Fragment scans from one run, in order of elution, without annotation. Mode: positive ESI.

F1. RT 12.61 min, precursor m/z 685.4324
125.0054 [8]
135.1170 [9]
165.0959 [10]
184.0742 [100]
185.0804 [9]
199.0592 [9]
205.0042 [8]
210.1884 [7]
223.0937 [8]
235.8152 [8]
256.0215 [8]
265.2708 [8]
295.2455 [7]
339.2888 [14]
340.2956 [8]
356.8008 [9]
365.3062 [36]
365.3804 [8]
366.2993 [14]
447.2919 [11]
497.1350 [8]
521.1356 [15]
532.3734 [8]
546.9200 [7]
595.1553 [7]
599.3869 [8]
603.4186 [7]
621.3645 [7]
649.5057 [12]
656.1725 [65]
657.1672 [21]
658.1716 [10]
681.6863 [7]
683.4281 [11]
683.6237 [7]
685.4334 [64]

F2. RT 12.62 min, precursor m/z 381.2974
122.9688 [8]
122.9952 [10]
130.9783 [8]
130.9965 [7]
143.0027 [8]
143.0786 [12]
145.0231 [8]
149.1312 [7]
155.0146 [9]
167.0354 [17]
169.0015 [8]
177.1635 [6]
184.0344 [7]
184.9876 [10]
185.0066 [8]
189.0055 [18]
194.1702 [8]
212.0430 [6]
218.9298 [8]
223.0078 [7]
225.0341 [8]
236.1758 [7]
253.2556 [8]
299.1080 [8]
327.3208 [7]
335.1501 [9]
338.2398 [11]
339.1953 [7]
341.1755 [8]
345.2664 [8]
357.2354 [10]
361.3365 [8]
365.3141 [9]
367.2175 [7]
379.2806 [8]
381.2951 [100]

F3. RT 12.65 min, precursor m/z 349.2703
109.0986 [5]
123.1143 [4]
127.1459 [7]
128.9906 [6]
149.0244 [6]
153.1245 [7]
179.1775 [5]
189.0028 [3]
202.1199 [5]
211.1986 [4]
223.1771 [4]
229.0359 [6]
230.1323 [7]
235.0895 [3]
244.1362 [4]
287.1552 [6]
305.2731 [5]
306.1699 [5]
306.2808 [6]
307.0993 [6]
330.0022 [6]
331.2348 [6]
331.3149 [6]
332.2269 [3]
333.3257 [3]
347.1751 [4]
347.2977 [5]
347.3381 [6]
349.2714 [100]

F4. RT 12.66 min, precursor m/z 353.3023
109.0280 [3]
109.1006 [4]
116.9725 [4]
123.1275 [3]
139.1631 [3]
140.9841 [3]
149.0923 [3]
149.1336 [3]
158.9649 [3]
179.1694 [3]
188.1455 [3]
190.0180 [2]
213.1937 [4]
221.2359 [4]
241.1725 [2]
245.0096 [3]
296.2337 [3]
299.0804 [2]
305.0819 [3]
305.2451 [2]
306.1558 [2]
306.2567 [3]
308.2394 [2]
317.1328 [2]
317.3240 [3]
331.2491 [2]
332.1723 [2]
333.2783 [2]
334.3134 [2]
335.9147 [4]
338.3310 [2]
350.3453 [3]
351.0527 [4]
351.2017 [3]
351.2818 [7]
353.3036 [100]

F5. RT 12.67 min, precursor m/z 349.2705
123.1120 [5]
132.0886 [5]
145.0446 [5]
149.0246 [12]
184.0721 [4]
196.8664 [6]
221.0849 [7]
227.0364 [5]
230.0206 [6]
231.7696 [6]
292.3561 [8]
306.2759 [19]
307.2838 [5]
309.0916 [3]
331.3106 [5]
332.3281 [5]
335.2846 [6]
345.3401 [3]
347.1674 [5]
347.2527 [4]
347.2934 [4]
349.2704 [100]

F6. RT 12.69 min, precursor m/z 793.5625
124.9963 [6]
133.0866 [6]
146.9735 [5]
159.0601 [6]
162.9573 [5]
177.1660 [5]
184.0706 [44]
185.0728 [8]
196.1056 [6]
207.0444 [5]
222.1120 [7]
233.1942 [5]
242.1273 [6]
267.1327 [6]
293.1146 [7]
295.9087 [5]
317.2496 [7]
327.2846 [5]
365.2922 [6]
381.1449 [5]
392.3177 [6]
454.2349 [5]
492.3419 [6]
522.7665 [8]
592.8491 [5]
607.9836 [5]
609.5384 [5]
616.1742 [10]
616.2711 [5]
616.5327 [5]
617.1338 [5]
720.5082 [5]
744.9595 [5]
789.6189 [11]
791.6240 [6]
793.5631 [100]

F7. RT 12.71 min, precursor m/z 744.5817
77.9671 [10]
109.0964 [13]
117.0907 [10]
133.0840 [16]
142.9453 [9]
146.9801 [9]
177.1115 [13]
184.0734 [71]
233.1783 [9]
248.1311 [9]
252.2660 [9]
309.2785 [10]
334.0771 [9]
337.2713 [9]
344.2252 [9]
352.9136 [9]
357.3154 [9]
381.2962 [30]
382.3025 [19]
388.8602 [9]
502.2899 [9]
504.6987 [10]
505.3295 [20]
529.3275 [8]
588.5488 [9]
601.5037 [13]
603.5217 [14]
603.5770 [15]
604.5424 [18]
605.5524 [14]
606.5498 [9]
727.5453 [22]
741.5657 [9]
742.1946 [10]
742.5603 [18]
744.5755 [100]

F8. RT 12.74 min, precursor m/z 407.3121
125.0718 [9]
178.1172 [10]
184.0801 [11]
207.2161 [9]
210.2231 [6]
221.1826 [13]
228.2721 [13]
242.2820 [12]
247.0020 [9]
250.2837 [11]
259.1195 [11]
266.1620 [12]
291.1981 [10]
308.8434 [9]
332.2121 [11]
333.1766 [6]
341.1597 [7]
345.1996 [9]
346.3123 [15]
347.3044 [13]
350.1964 [10]
355.2367 [7]
363.1978 [16]
366.1247 [8]
368.3839 [8]
383.7535 [15]
389.3073 [11]
390.2021 [9]
401.6573 [8]
404.3511 [12]
405.1630 [10]
405.1986 [11]
405.2509 [9]
405.3300 [15]
405.4151 [10]
407.3111 [100]

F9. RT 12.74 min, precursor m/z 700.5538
98.9811 [4]
115.0817 [4]
125.0010 [5]
133.0853 [6]
155.0045 [4]
161.1327 [4]
176.1329 [4]
183.8132 [4]
184.0720 [100]
232.0874 [4]
257.1679 [4]
269.9767 [3]
282.2844 [3]
306.2774 [6]
316.8991 [4]
339.2885 [3]
356.2962 [4]
365.3074 [5]
383.3058 [5]
389.1700 [4]
395.3238 [4]
399.1512 [4]
537.4540 [4]
561.5107 [12]
563.5381 [12]
571.2675 [4]
646.3734 [4]
668.4586 [4]
683.5310 [10]
685.4754 [5]
697.0030 [4]
697.5292 [5]
697.6194 [5]
698.4181 [5]
698.6028 [4]
700.5537 [22]

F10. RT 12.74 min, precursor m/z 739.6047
184.0731 [16]
185.0770 [8]
381.2970 [100]
382.2991 [24]
383.2994 [4]
407.3087 [4]
736.4381 [3]

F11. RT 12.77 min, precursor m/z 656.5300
111.1200 [14]
133.0874 [12]
148.0820 [12]
190.1333 [11]
217.9398 [14]
229.0751 [12]
301.0710 [12]
303.1790 [18]
305.1309 [11]
309.2842 [12]
314.3224 [12]
339.2811 [13]
345.1595 [11]
349.2750 [12]
354.1963 [12]
357.2108 [16]
359.3179 [15]
401.3791 [12]
453.8712 [12]
471.2376 [11]
509.2675 [11]
519.8849 [11]
530.2480 [13]
551.4645 [12]
590.2728 [12]
616.1772 [17]
617.1655 [13]
618.2124 [11]
639.4952 [37]
640.4193 [11]
640.4998 [16]
641.5027 [13]
642.4231 [16]
653.4684 [18]
653.5916 [14]
656.5276 [100]

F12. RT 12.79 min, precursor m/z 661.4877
123.0801 [6]
140.0277 [5]
160.1227 [5]
174.0998 [5]
184.8906 [7]
217.1512 [6]
221.1979 [5]
262.2463 [5]
287.1725 [5]
301.0707 [5]
309.2834 [5]
310.3097 [5]
311.2664 [5]
314.2160 [6]
327.0840 [6]
332.2905 [19]
333.3055 [7]
353.3023 [56]
353.3665 [5]
354.3030 [26]
357.2110 [6]
378.2443 [7]
381.2979 [19]
431.3333 [5]
435.2413 [5]
461.3348 [5]
495.2659 [13]
509.2700 [8]
518.4721 [5]
608.3901 [5]
636.6772 [6]
644.5769 [5]
658.4982 [7]
659.3028 [7]
659.5297 [14]
661.4875 [100]

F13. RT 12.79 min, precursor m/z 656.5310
113.1313 [12]
133.0860 [17]
147.1208 [12]
167.0562 [12]
169.1206 [15]
177.1141 [14]
191.1023 [11]
197.1235 [14]
219.1735 [13]
225.1537 [13]
237.1150 [11]
254.8751 [11]
283.2612 [19]
293.1288 [12]
314.3076 [13]
327.2961 [11]
340.2834 [14]
376.3291 [11]
391.2758 [13]
401.2360 [11]
415.2578 [11]
445.3148 [13]
451.2115 [13]
454.1765 [11]
483.2982 [13]
486.3359 [14]
502.3000 [12]
616.1917 [17]
616.3019 [13]
636.1908 [12]
639.4992 [25]
640.5062 [21]
641.5119 [14]
644.7081 [13]
654.5988 [12]
656.5323 [100]

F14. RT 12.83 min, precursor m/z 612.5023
133.0613 [16]
133.0853 [16]
152.0928 [14]
152.1541 [19]
162.0423 [22]
173.0778 [16]
211.0567 [15]
221.1411 [15]
232.1327 [15]
243.1149 [14]
256.2377 [15]
263.1509 [18]
311.2508 [14]
332.2895 [34]
340.3045 [18]
342.7697 [16]
377.2232 [26]
381.2921 [18]
399.2106 [16]
417.1587 [15]
482.1350 [15]
498.1530 [23]
499.4467 [14]
525.6290 [14]
531.3958 [15]
554.9875 [15]
555.1653 [35]
557.1614 [100]
594.4277 [17]
595.4729 [72]
596.4780 [19]
596.5282 [18]
610.2498 [17]
610.3995 [18]
610.7508 [17]
612.4996 [72]

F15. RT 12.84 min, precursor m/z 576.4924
107.9635 [12]
130.1558 [13]
149.0291 [14]
164.0426 [14]
166.0244 [14]
173.1196 [11]
176.1512 [12]
204.0403 [11]
206.0928 [13]
217.1594 [11]
219.1766 [12]
228.9513 [14]
235.1623 [12]
276.0201 [11]
276.0531 [11]
307.0605 [13]
322.2117 [14]
336.3298 [12]
357.2551 [11]
375.1758 [11]
409.3752 [11]
411.3196 [11]
417.2643 [11]
419.1913 [17]
427.3054 [11]
431.3586 [14]
438.2396 [13]
449.1814 [11]
451.2525 [12]
493.4405 [11]
508.3269 [11]
562.4117 [13]
573.4346 [100]
574.4379 [69]
574.5099 [24]
576.4896 [82]

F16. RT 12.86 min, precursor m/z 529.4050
56.0152 [6]
111.1134 [6]
125.0917 [5]
130.0492 [8]
133.0864 [10]
164.0934 [6]
173.1196 [5]
187.0207 [6]
188.0389 [6]
208.1727 [6]
229.1979 [6]
230.1168 [6]
267.1583 [7]
274.1505 [7]
275.2971 [6]
281.1063 [7]
284.9021 [5]
290.9977 [6]
293.1244 [6]
326.8851 [5]
328.2487 [6]
353.3167 [5]
376.1620 [5]
391.3256 [8]
435.3270 [6]
457.3240 [7]
489.2057 [6]
491.4727 [6]
494.4300 [5]
509.2818 [7]
526.3946 [6]
526.4586 [7]
527.2536 [7]
527.3458 [5]
527.4127 [6]
529.4044 [100]

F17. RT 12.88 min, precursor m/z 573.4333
109.0757 [9]
123.1216 [13]
126.0141 [11]
143.1047 [13]
149.0826 [9]
167.0944 [11]
184.0775 [12]
191.0086 [17]
195.1350 [9]
211.0657 [11]
216.9195 [10]
219.0298 [11]
241.2343 [10]
249.1626 [14]
250.7907 [14]
259.1228 [9]
268.2647 [11]
281.1001 [14]
309.2350 [11]
313.2733 [10]
315.2276 [14]
369.3500 [11]
382.3181 [12]
429.2271 [11]
481.2542 [9]
505.4005 [14]
509.1301 [9]
527.5684 [9]
537.5972 [10]
552.5020 [13]
553.4438 [11]
556.3846 [11]
565.3533 [9]
571.3583 [12]
571.5956 [9]
573.4337 [100]

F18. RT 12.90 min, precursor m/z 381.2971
109.1006 [6]
128.9544 [4]
132.9949 [7]
133.1004 [7]
135.1124 [7]
137.1301 [6]
147.1085 [8]
167.0147 [3]
184.8849 [7]
185.1173 [5]
194.8355 [5]
209.1005 [7]
211.1378 [4]
211.2042 [5]
219.2092 [7]
234.0997 [4]
240.9904 [4]
249.1217 [5]
254.2498 [5]
294.9383 [4]
306.7335 [3]
319.2747 [4]
320.2950 [3]
336.7933 [4]
337.3408 [4]
338.3419 [5]
343.2228 [4]
347.3267 [11]
363.2472 [6]
364.2595 [5]
364.3555 [5]
367.3354 [12]
369.3499 [5]
379.3165 [39]
379.3618 [3]
381.2972 [100]

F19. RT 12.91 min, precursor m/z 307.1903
93.0657 [6]
109.1006 [11]
123.1164 [10]
149.0278 [12]
155.9589 [9]
157.0956 [7]
165.1241 [9]
170.1534 [7]
182.9760 [10]
204.0717 [7]
216.8978 [11]
261.1395 [10]
265.8897 [8]
275.2678 [9]
287.2932 [7]
292.2270 [10]
305.1564 [100]
305.2000 [10]
305.2349 [13]
305.6725 [5]
307.1862 [9]

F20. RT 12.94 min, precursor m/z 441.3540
111.1116 [10]
115.9662 [11]
123.1141 [12]
129.1011 [7]
132.0953 [8]
142.9334 [8]
144.0836 [9]
158.9647 [9]
163.1451 [8]
167.0043 [11]
185.1064 [9]
196.9946 [10]
205.1094 [9]
220.0988 [11]
223.1292 [10]
223.2065 [10]
228.2750 [9]
239.2313 [10]
256.1646 [17]
271.1144 [8]
275.1489 [7]
338.9527 [7]
347.3265 [7]
349.2594 [11]
357.2251 [10]
392.2348 [8]
405.2228 [11]
405.3788 [8]
406.3321 [8]
411.1873 [9]
423.3737 [7]
425.3498 [8]
439.2516 [7]
439.3095 [10]
439.7725 [9]
441.3522 [100]

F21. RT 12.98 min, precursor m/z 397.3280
105.0646 [13]
121.0976 [11]
175.0107 [11]
225.0726 [10]
240.2347 [10]
242.8361 [10]
260.1636 [17]
269.1413 [10]
271.1177 [7]
284.1344 [10]
297.1888 [10]
311.2972 [12]
313.1835 [10]
314.1940 [7]
319.3065 [10]
329.2222 [8]
339.7547 [18]
342.2546 [11]
347.1895 [6]
347.3265 [9]
351.1009 [9]
370.1945 [8]
379.1796 [13]
381.3271 [8]
394.3006 [8]
395.2305 [15]
395.2903 [16]
395.3236 [12]
395.4066 [9]
395.7506 [8]
397.3260 [100]

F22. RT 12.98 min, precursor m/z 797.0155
133.0833 [14]
149.1310 [14]
166.0884 [14]
176.1355 [13]
183.1346 [12]
183.2099 [13]
184.0721 [100]
189.1255 [12]
202.0998 [14]
205.0724 [12]
217.1770 [12]
227.1231 [14]
257.1519 [15]
283.1902 [22]
283.2656 [13]
341.3395 [14]
351.2946 [13]
357.1801 [14]
375.2036 [14]
419.2229 [14]
451.2526 [12]
469.3054 [16]
485.3223 [17]
541.4020 [21]
542.3933 [23]
616.1721 [15]
633.5844 [14]
646.4692 [13]
661.1747 [14]
671.4994 [13]
699.3635 [12]
702.0472 [12]
793.5568 [14]
794.5679 [14]
794.6072 [14]
797.0204 [33]

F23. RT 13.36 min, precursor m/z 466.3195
117.0954 [6]
133.0833 [9]
144.0770 [5]
161.0525 [5]
166.0892 [16]
170.1980 [5]
177.1095 [5]
188.1012 [6]
193.1858 [5]
210.1157 [5]
221.1331 [5]
227.2049 [5]
254.1491 [6]
276.1500 [11]
289.1672 [5]
329.1832 [9]
329.6884 [8]
333.1922 [8]
338.1858 [5]
376.1624 [8]
377.2170 [5]
401.6587 [5]
403.1182 [5]
404.1046 [8]
448.4209 [6]
451.4062 [5]
451.5161 [5]
455.3267 [6]
455.8326 [5]
466.3226 [100]

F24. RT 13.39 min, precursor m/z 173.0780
107.0588 [11]
115.0519 [11]
132.0659 [12]
161.0875 [14]
173.0778 [100]

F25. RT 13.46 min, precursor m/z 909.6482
62.0592 [9]
113.1283 [9]
117.0932 [15]
145.0832 [9]
146.9931 [11]
153.0213 [10]
153.1689 [10]
158.9627 [9]
176.0383 [8]
177.1111 [9]
179.1059 [11]
181.9506 [9]
239.2442 [11]
249.1128 [9]
298.2495 [8]
309.2740 [13]
313.2720 [10]
315.2776 [10]
341.3000 [10]
345.1671 [8]
437.3175 [8]
505.0751 [8]
505.3379 [9]
519.4412 [8]
549.3787 [10]
578.5042 [9]
607.3967 [8]
617.2050 [10]
624.4719 [9]
654.4462 [9]
776.6087 [8]
777.5917 [11]
905.6794 [20]
906.6929 [12]
907.6788 [9]
909.6488 [100]

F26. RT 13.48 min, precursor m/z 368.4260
95.0868 [5]
101.0612 [5]
105.0692 [4]
117.0719 [4]
119.0852 [4]
123.1170 [5]
129.0566 [4]
131.1631 [3]
136.1178 [4]
137.1332 [6]
145.1075 [6]
147.1122 [4]
158.9740 [4]
161.1343 [5]
163.1484 [4]
168.0781 [4]
177.1694 [6]
191.1797 [3]
209.2279 [3]
243.2061 [5]
247.2531 [3]
256.2963 [3]
261.2627 [3]
284.2832 [4]
287.2809 [4]
289.2723 [4]
301.2169 [5]
322.3489 [5]
355.2307 [4]
366.2215 [4]
366.3196 [5]
368.4257 [100]

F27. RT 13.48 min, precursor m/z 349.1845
177.0715 [6]
184.1079 [9]
245.0947 [6]
264.2725 [4]
291.1146 [6]
291.1587 [11]
292.1602 [4]
299.7249 [9]
301.1756 [7]
321.9172 [9]
329.2635 [7]
347.1578 [7]
349.1867 [100]

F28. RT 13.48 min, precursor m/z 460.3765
105.0692 [12]
106.0659 [14]
116.0503 [12]
124.0894 [15]
125.0835 [15]
132.9863 [9]
134.8728 [8]
149.1318 [8]
158.9605 [12]
164.1453 [11]
207.0911 [9]
211.0983 [10]
218.1078 [12]
223.1482 [11]
231.1324 [9]
263.2007 [9]
265.9557 [14]
271.2332 [9]
292.2044 [12]
326.9373 [9]
327.2033 [12]
363.3851 [9]
376.1670 [8]
391.1862 [10]
394.2228 [8]
401.1105 [11]
415.2506 [11]
418.3391 [18]
427.3528 [12]
443.9451 [12]
445.3775 [11]
455.3307 [9]
457.3103 [9]
457.3524 [9]
458.4675 [23]
460.3765 [100]

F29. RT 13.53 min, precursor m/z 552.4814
109.0986 [8]
132.1001 [9]
133.0858 [14]
135.0894 [10]
136.1148 [9]
150.1234 [8]
166.0938 [9]
169.1980 [9]
177.1091 [12]
188.1075 [8]
197.2349 [9]
211.1727 [9]
215.0296 [8]
223.1682 [8]
243.1495 [8]
283.1743 [19]
283.3245 [8]
298.3467 [11]
310.3058 [10]
331.1987 [8]
358.2710 [8]
361.3150 [9]
398.2823 [16]
412.3804 [12]
417.3137 [8]
491.4179 [10]
535.4562 [100]
535.5254 [9]
536.4583 [25]
537.4627 [17]
544.0383 [10]
549.4154 [11]
549.4778 [11]
550.3802 [8]
550.6273 [56]
552.4849 [38]

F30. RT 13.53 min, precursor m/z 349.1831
180.0968 [5]
206.8959 [6]
270.2808 [7]
270.8465 [4]
301.1400 [5]
310.2393 [6]
311.0802 [6]
313.2719 [3]
331.2928 [6]
332.2487 [4]
333.2967 [5]
347.0603 [5]
347.2149 [6]
347.2529 [4]
349.1835 [100]

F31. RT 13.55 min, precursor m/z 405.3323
103.1316 [8]
109.1005 [7]
110.0870 [7]
149.0215 [7]
162.9597 [6]
163.1450 [8]
177.1368 [3]
198.9581 [3]
200.9681 [6]
211.2069 [5]
230.1229 [8]
241.2155 [5]
243.1087 [6]
243.9060 [4]
264.1290 [5]
275.1852 [6]
291.1979 [5]
335.1678 [4]
339.6923 [3]
342.3355 [3]
350.2967 [4]
363.3151 [5]
363.9140 [6]
373.2453 [4]
375.6611 [3]
381.8979 [5]
387.3679 [3]
394.0597 [3]
401.8603 [3]
402.3227 [6]
403.2164 [5]
403.2492 [4]
403.3145 [5]
403.3561 [11]
405.3317 [100]

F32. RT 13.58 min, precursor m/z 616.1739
125.0628 [15]
136.1147 [12]
166.0960 [11]
204.0743 [14]
243.0807 [14]
246.9830 [11]
270.2541 [11]
271.1994 [14]
277.1375 [10]
277.1739 [11]
283.2618 [10]
287.2558 [11]
291.2148 [10]
303.1436 [12]
305.2100 [11]
333.0529 [11]
339.2929 [11]
349.3112 [11]
355.7873 [12]
356.8981 [11]
369.3418 [12]
388.7736 [10]
448.2800 [11]
455.3239 [12]
457.2433 [14]
461.4016 [13]
475.3147 [11]
497.8661 [11]
498.1510 [13]
557.1632 [52]
559.1750 [25]
610.9078 [12]
613.4022 [16]
614.2585 [11]
614.4482 [28]
616.1733 [100]

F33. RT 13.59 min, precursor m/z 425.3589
112.0754 [6]
161.0924 [5]
186.1303 [4]
218.9150 [4]
228.1040 [3]
239.2314 [4]
243.1679 [4]
253.1289 [3]
269.8690 [6]
281.1367 [4]
286.8991 [4]
289.2407 [3]
309.1790 [3]
324.2957 [4]
336.3265 [3]
354.2034 [4]
357.0413 [3]
357.1427 [4]
360.3249 [4]
364.2406 [3]
365.2510 [3]
377.3124 [4]
389.3842 [3]
392.7471 [2]
405.0071 [4]
408.3264 [4]
409.4077 [3]
410.4059 [3]
422.2172 [4]
422.7402 [2]
422.9773 [3]
423.3354 [4]
423.4721 [3]
425.3593 [100]

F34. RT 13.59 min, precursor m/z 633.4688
125.0563 [8]
125.0963 [8]
127.0360 [7]
131.1057 [7]
137.1047 [8]
150.1330 [6]
167.1149 [6]
177.0523 [6]
186.0869 [7]
226.9497 [8]
243.1865 [7]
287.2426 [8]
299.1663 [6]
309.2711 [8]
311.2924 [8]
313.2752 [6]
337.2678 [6]
338.1153 [6]
339.2970 [7]
341.2112 [6]
373.0575 [7]
378.1315 [7]
416.1892 [7]
419.2797 [7]
540.8884 [7]
564.3704 [8]
568.9655 [7]
570.2038 [7]
573.4991 [8]
630.4213 [7]
630.4656 [9]
630.4842 [8]
631.4862 [21]
631.5297 [9]
631.5608 [15]
633.4682 [100]

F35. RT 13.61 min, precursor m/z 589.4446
61.9292 [7]
109.0780 [6]
112.0756 [5]
127.0384 [5]
150.1235 [6]
153.0533 [6]
158.9634 [8]
166.1631 [5]
172.0754 [5]
173.0775 [6]
176.0383 [5]
188.0667 [7]
192.1094 [6]
199.0973 [5]
204.1402 [5]
207.0191 [6]
227.1926 [5]
277.1471 [6]
281.2972 [7]
292.1969 [7]
362.1612 [6]
385.1770 [5]
405.2318 [6]
440.4367 [5]
443.4080 [5]
446.3095 [7]
463.3242 [5]
481.2113 [5]
503.3340 [5]
529.4658 [6]
550.3809 [6]
585.4099 [5]
587.3426 [5]
587.4760 [5]
587.5458 [13]
589.4413 [100]

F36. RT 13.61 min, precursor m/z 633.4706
107.9659 [6]
144.0458 [8]
150.1293 [24]
152.0785 [7]
171.0573 [7]
199.1045 [7]
215.0762 [8]
218.9212 [9]
226.9490 [20]
243.1187 [7]
273.1812 [8]
286.0180 [8]
293.2343 [6]
295.9427 [6]
296.3300 [6]
309.2831 [7]
311.2032 [8]
316.2702 [6]
321.2426 [14]
339.2939 [7]
340.3237 [8]
431.9462 [7]
446.1919 [7]
466.3396 [6]
498.1516 [7]
563.4769 [7]
564.4706 [7]
599.4952 [8]
629.5292 [6]
629.9283 [6]
630.4523 [9]
630.5916 [8]
631.4445 [8]
631.5001 [14]
631.5079 [30]
633.4691 [100]

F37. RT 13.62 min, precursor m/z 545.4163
113.0416 [13]
142.9361 [8]
150.1233 [7]
159.9718 [7]
160.0347 [8]
163.1492 [8]
166.1221 [9]
175.1347 [11]
182.9494 [7]
184.8905 [7]
209.1612 [8]
215.0935 [8]
242.1804 [10]
258.2024 [13]
261.1335 [7]
265.1322 [7]
277.1350 [9]
293.1335 [8]
297.2924 [7]
298.3490 [7]
318.1892 [7]
320.8793 [8]
331.2279 [7]
365.3081 [7]
366.1711 [7]
373.7150 [7]
375.1691 [8]
419.2761 [8]
459.5132 [8]
502.4826 [7]
505.3297 [7]
515.0555 [7]
525.4845 [9]
527.2770 [7]
527.4733 [13]
545.4201 [100]

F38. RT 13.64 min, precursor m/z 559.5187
161.1333 [7]
166.0891 [11]
175.1481 [7]
200.9520 [14]
208.0618 [6]
218.9186 [7]
222.1868 [7]
226.9456 [10]
247.1716 [8]
269.1779 [8]
281.2946 [6]
286.9168 [7]
294.9392 [7]
295.1476 [9]
307.1559 [6]
311.8493 [7]
324.3504 [7]
352.9024 [7]
353.9309 [8]
360.1745 [7]
360.3274 [7]
361.3753 [6]
386.1927 [7]
389.2027 [6]
402.2565 [9]
423.7845 [6]
489.4366 [10]
500.3821 [7]
507.3837 [7]
515.4624 [8]
556.4425 [9]
556.5842 [11]
556.9155 [22]
557.4358 [65]
557.9082 [16]
559.5185 [100]

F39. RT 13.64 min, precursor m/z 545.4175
105.0670 [8]
134.0635 [8]
141.1593 [9]
142.0583 [10]
147.1210 [10]
150.1254 [26]
159.1158 [8]
193.0779 [9]
209.1069 [8]
215.1465 [11]
226.9503 [8]
233.1737 [17]
268.2036 [9]
270.9748 [16]
293.1435 [9]
298.3598 [11]
325.2282 [8]
326.8902 [9]
334.1691 [9]
343.2276 [9]
347.1760 [8]
348.1694 [8]
367.2528 [10]
398.2476 [8]
399.2916 [11]
401.3719 [9]
404.9323 [9]
406.2495 [8]
411.8260 [8]
487.3366 [12]
500.4400 [8]
523.4821 [7]
543.4019 [10]
543.4506 [10]
543.4933 [9]
545.4218 [100]

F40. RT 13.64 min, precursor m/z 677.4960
111.0804 [12]
125.0989 [10]
141.1310 [14]
147.1234 [10]
153.0929 [9]
169.1337 [11]
177.1692 [13]
179.1407 [11]
193.1195 [10]
195.1304 [11]
196.1815 [10]
226.2201 [13]
233.1160 [10]
254.2379 [9]
264.2625 [12]
270.2390 [10]
303.3055 [9]
321.3165 [28]
338.3423 [70]
339.3462 [44]
340.3561 [22]
342.3663 [11]
367.2669 [23]
433.3858 [10]
441.3072 [9]
495.2567 [20]
516.6998 [15]
526.2436 [11]
556.4379 [10]
616.1774 [13]
663.4554 [23]
664.4584 [10]
667.8956 [12]
674.5480 [13]
675.4962 [20]
677.4990 [100]

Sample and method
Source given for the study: mixed oral bacterial isolates
Mass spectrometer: maXis
Preparation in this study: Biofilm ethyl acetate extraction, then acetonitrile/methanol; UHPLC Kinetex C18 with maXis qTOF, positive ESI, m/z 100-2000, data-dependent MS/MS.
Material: biofilm extract
Study: LCMS data from oral isolates during in vitro metabolism of sugar and lactate
